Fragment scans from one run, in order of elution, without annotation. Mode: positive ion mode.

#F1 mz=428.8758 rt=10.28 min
  409.2496: 999
  411.3001: 497
  247.1165: 399
  245.1668: 381
  412.3049: 254
  410.2454: 245
  393.3034: 197
  176.0797: 116
  271.2210: 99
  315.0928: 86
  177.0686: 84
  289.1401: 80
  371.2360: 71
  311.2032: 68
  174.0066: 58
  175.1003: 57
  391.2741: 55
  248.1858: 52
  340.2415: 51
  296.9980: 48
  244.0713: 46
  268.1493: 44

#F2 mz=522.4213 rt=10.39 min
  184.0255: 999
  504.2712: 780
  505.3159: 426
  503.1931: 336
  491.2032: 279
  315.1654: 241
  506.2043: 236
  422.3075: 182
  463.0101: 170
  312.1944: 152
  443.3205: 151
  476.1565: 130
  395.2376: 129
  463.2357: 117
  486.7857: 117
  337.1393: 105
  434.2521: 103
  487.2440: 100
  478.1489: 96
  365.0747: 96
  463.9909: 95
  489.2309: 94

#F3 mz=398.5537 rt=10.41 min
  380.3648: 999
  338.3582: 645
  296.3425: 474
  381.1950: 299
  266.9338: 211
  119.0771: 209
  269.1178: 141
  352.3709: 132
  284.1245: 128
  245.0530: 125
  299.0288: 123
  379.1230: 119
  198.9756: 107
  287.0219: 106
  394.2099: 105
  307.2097: 103
  357.2742: 97
  336.0217: 96
  293.1469: 95
  226.9991: 95
  226.0534: 90
  346.3034: 88

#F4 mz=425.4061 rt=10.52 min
  407.2940: 999
  378.2398: 767
  396.2173: 615
  406.2447: 553
  269.1930: 519
  389.1913: 472
  408.3359: 440
  355.1420: 393
  346.1323: 375
  377.2317: 308
  295.1132: 272
  382.2935: 250
  344.0868: 221
  379.1936: 217
  365.1392: 197
  337.2522: 185
  391.3005: 152
  356.2255: 150
  245.2005: 146
  345.1678: 144
  267.2953: 144
  235.1627: 137

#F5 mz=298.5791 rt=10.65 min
  269.2717: 999
  268.2085: 515
  270.2186: 426
  279.1048: 42

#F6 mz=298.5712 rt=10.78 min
  279.1325: 999
  183.1830: 693
  148.9903: 255
  280.1151: 219
  138.1468: 126
  198.0838: 125
  185.0524: 117
  156.9294: 83
  263.2393: 77
  166.8642: 69
  281.1141: 52

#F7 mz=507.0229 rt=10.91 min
  381.1566: 999
  349.1075: 912
  421.1882: 842
  299.1224: 693
  243.1049: 217
  350.1555: 177
  351.1255: 155
  300.1713: 136
  429.1862: 131
  422.1981: 128
  199.0867: 125
  382.1527: 121
  301.1562: 99
  489.1619: 97
  487.1556: 73
  429.3618: 65
  259.0863: 64
  155.0347: 61
  244.1324: 60
  171.0949: 59
  193.0105: 57
  425.1289: 55

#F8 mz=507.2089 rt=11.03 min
  429.2754: 999
  349.1431: 286
  381.1197: 277
  421.2206: 173
  299.1006: 108
  243.1427: 85
  385.2633: 80
  382.2060: 70
  259.0641: 52
  489.2347: 49
  350.1186: 47
  505.4937: 43
  487.9728: 37
  287.1307: 36
  171.0202: 33

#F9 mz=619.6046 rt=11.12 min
  499.3256: 999
  500.3061: 258
  539.3115: 117
  501.3249: 48

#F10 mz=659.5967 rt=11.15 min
  578.2805: 999
  577.3388: 936
  641.3907: 318
  579.3151: 163
  642.3807: 156
  640.3026: 140
  533.3323: 135
  534.2733: 111
  657.4397: 67
  581.2699: 62
  277.0223: 57
  584.3766: 49
  233.0526: 45
  489.2599: 41
  502.1684: 41
  303.1871: 37
  459.2303: 37
  365.1763: 34

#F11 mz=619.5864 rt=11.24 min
  499.3058: 999
  500.2911: 305
  539.2997: 107
  561.3371: 82
  501.2770: 38
  540.2393: 30

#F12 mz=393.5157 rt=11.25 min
  375.2648: 999
  267.1407: 853
  201.1300: 556
  376.2618: 444
  249.1440: 188
  227.1160: 140
  268.1131: 130
  183.1124: 120
  323.2130: 73
  291.1595: 68
  202.0613: 66
  215.1472: 65
  309.2001: 60
  269.1801: 59
  285.1572: 55
  295.1314: 39
  281.2206: 36
  197.1026: 34
  179.2099: 32
  297.1644: 31
  225.1720: 31

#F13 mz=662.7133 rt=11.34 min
  549.2628: 999
  336.1284: 866
  449.2235: 348
  550.2488: 238
  337.1530: 153
  354.1716: 119
  218.0528: 111
  450.2342: 65
  236.0907: 52
  551.2321: 45

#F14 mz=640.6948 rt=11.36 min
  196.1122: 999
  214.0989: 480
  527.2364: 436
  427.2152: 376
  612.2752: 145
  528.2056: 141
  197.0560: 106
  314.1707: 105
  215.1174: 55
  445.1389: 49
  428.1823: 45
  398.8005: 38
  185.8999: 33

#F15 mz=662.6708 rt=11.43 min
  549.2487: 999
  336.1456: 810
  449.2079: 398
  337.1405: 207
  550.2261: 207
  218.1156: 148
  450.2039: 120
  354.1144: 103
  219.1707: 33
  551.2861: 30

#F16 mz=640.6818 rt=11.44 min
  196.1129: 999
  214.1006: 469
  527.2742: 356
  427.2127: 261
  612.2463: 161
  197.1154: 85
  186.1736: 83
  215.1612: 72
  428.2919: 62
  528.1740: 61
  399.2355: 40
  613.3248: 37

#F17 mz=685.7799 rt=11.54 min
  640.2910: 999
  641.2610: 292
  196.1186: 114
  642.2919: 54
  214.1364: 48
  527.2590: 39

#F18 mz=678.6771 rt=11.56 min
  565.2081: 999
  352.0853: 565
  465.1589: 527
  566.1797: 152
  466.2221: 106
  632.4539: 92
  353.0901: 55
  651.4756: 54
  467.2148: 49
  543.3036: 49
  551.1779: 41
  567.1666: 34
  620.4342: 30

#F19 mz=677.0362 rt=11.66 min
  563.2683: 999
  336.1748: 814
  549.2662: 476
  350.1568: 446
  463.2274: 322
  564.2458: 222
  337.1479: 154
  449.2074: 149
  550.2709: 135
  218.1199: 106
  354.1827: 87
  351.1586: 77
  232.1067: 60
  464.2484: 59
  368.1798: 57
  565.2614: 54
  236.1453: 51
  450.2008: 43
  481.2619: 33

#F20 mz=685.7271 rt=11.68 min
  640.2921: 999
  196.0883: 100
  641.4255: 73
  666.4187: 63
  683.3694: 48
  667.3500: 46
  214.0944: 44
  639.8338: 36
  654.3339: 35
  427.2092: 35
  666.7435: 34

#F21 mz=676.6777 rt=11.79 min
  563.2530: 999
  336.1347: 899
  350.1845: 427
  549.2687: 405
  564.2899: 345
  463.2499: 220
  337.1289: 195
  449.1990: 165
  550.2186: 119
  354.1487: 105
  218.0909: 96
  351.1396: 89
  232.1158: 82
  338.1714: 56
  368.1396: 52
  236.0794: 38
  464.2282: 38
  565.3489: 36
  481.2231: 32

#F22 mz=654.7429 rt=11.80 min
  210.1037: 999
  196.1361: 811
  527.2661: 346
  214.1016: 334
  541.2897: 265
  228.0570: 221
  441.1830: 206
  211.0995: 181
  626.3319: 124
  542.2583: 117
  428.2711: 97
  427.2914: 85
  314.1996: 80
  282.1757: 77
  197.1490: 67
  445.2153: 65
  495.2342: 64
  341.3656: 57
  459.1769: 55
  215.1840: 53
  328.1962: 48
  528.1100: 48

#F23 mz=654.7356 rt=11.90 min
  210.1342: 999
  196.1537: 839
  214.1213: 484
  541.2554: 372
  441.2300: 337
  228.1252: 327
  527.2578: 240
  626.3176: 218
  211.2053: 159
  442.2115: 147
  528.2505: 145
  542.2784: 121
  427.3013: 119
  428.2216: 111
  314.1852: 110
  197.1018: 102
  200.1255: 69
  186.1209: 65
  215.1042: 61
  627.2793: 56
  229.1495: 52
  543.2834: 48

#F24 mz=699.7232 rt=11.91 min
  654.3023: 999
  655.2875: 254
  210.1284: 122
  196.1466: 56
  656.3069: 43
  626.3138: 42
  228.1470: 40
  214.1591: 33

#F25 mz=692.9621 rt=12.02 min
  579.2283: 999
  352.1147: 456
  479.2073: 429
  565.1886: 345
  366.1224: 277
  421.2675: 266
  580.1808: 242
  675.4846: 210
  465.2210: 190
  353.1386: 134
  566.1559: 112
  481.1630: 103
  403.2672: 99
  366.9865: 99
  391.2406: 87
  354.0428: 82
  409.1720: 81
  685.2415: 72
  673.4942: 68
  345.0336: 65
  565.2855: 65
  393.2718: 57

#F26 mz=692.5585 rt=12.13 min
  690.3409: 999
  563.2886: 978
  350.1962: 542
  577.2878: 451
  564.2682: 349
  336.1775: 283
  463.2836: 231
  578.2842: 192
  351.1970: 153
  477.2613: 139
  232.1460: 83
  579.2535: 75
  352.1269: 73
  565.2441: 68
  368.2018: 61
  337.1625: 59
  464.3034: 55
  218.1136: 51
  250.0934: 41
  354.1674: 40
  481.2598: 36

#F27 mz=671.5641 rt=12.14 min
  654.3167: 999
  655.3026: 170
  211.1436: 112
  210.1106: 74
  459.1965: 60
  668.2934: 56
  652.2890: 53
  669.3279: 49
  228.1618: 46
  653.3777: 45
  196.1488: 40
  542.2193: 37
  326.2244: 35
  543.2471: 32
  215.1092: 31

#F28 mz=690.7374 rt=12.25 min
  563.2576: 999
  350.1284: 801
  577.2498: 551
  336.1230: 414
  232.1023: 248
  463.2357: 221
  564.2229: 205
  351.1606: 165
  477.2232: 115
  578.2654: 89
  337.1191: 80
  368.1687: 68
  354.1592: 52
  464.1523: 52
  579.2294: 51
  218.1310: 50
  250.1507: 40
  352.2077: 39
  478.2549: 37
  576.2393: 33
  496.2695: 32

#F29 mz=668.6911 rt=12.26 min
  210.1369: 999
  228.1129: 484
  541.2581: 333
  196.0893: 229
  441.2241: 151
  214.1248: 126
  555.2767: 114
  542.2607: 101
  640.2163: 97
  455.2031: 93
  211.1950: 83
  200.1041: 67
  556.2535: 50
  459.2660: 49
  377.2166: 46
  413.2011: 43
  229.1022: 42
  650.2309: 36
  540.9280: 34
  641.2487: 33
  640.4183: 31
  378.2888: 31

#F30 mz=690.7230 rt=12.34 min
  350.1707: 999
  563.2732: 959
  577.2913: 660
  336.1493: 498
  463.1988: 347
  564.2531: 285
  351.1309: 269
  578.3082: 172
  232.1190: 168
  368.1385: 144
  477.2764: 112
  354.1907: 85
  210.1319: 64
  218.0982: 62
  337.0657: 56
  250.0931: 45
  338.2075: 38
  352.1179: 37
  565.2800: 35
  464.1537: 35
  478.1897: 35
  233.0579: 34

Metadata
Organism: Fungi
Mass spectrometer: amaZon X
Preparation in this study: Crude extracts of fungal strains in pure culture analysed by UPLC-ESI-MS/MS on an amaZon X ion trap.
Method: UPLC-ESI-MS/MS, amaZon X
Setting: root endosphere isolate
Material: crude extract of pure fungal culture
Project: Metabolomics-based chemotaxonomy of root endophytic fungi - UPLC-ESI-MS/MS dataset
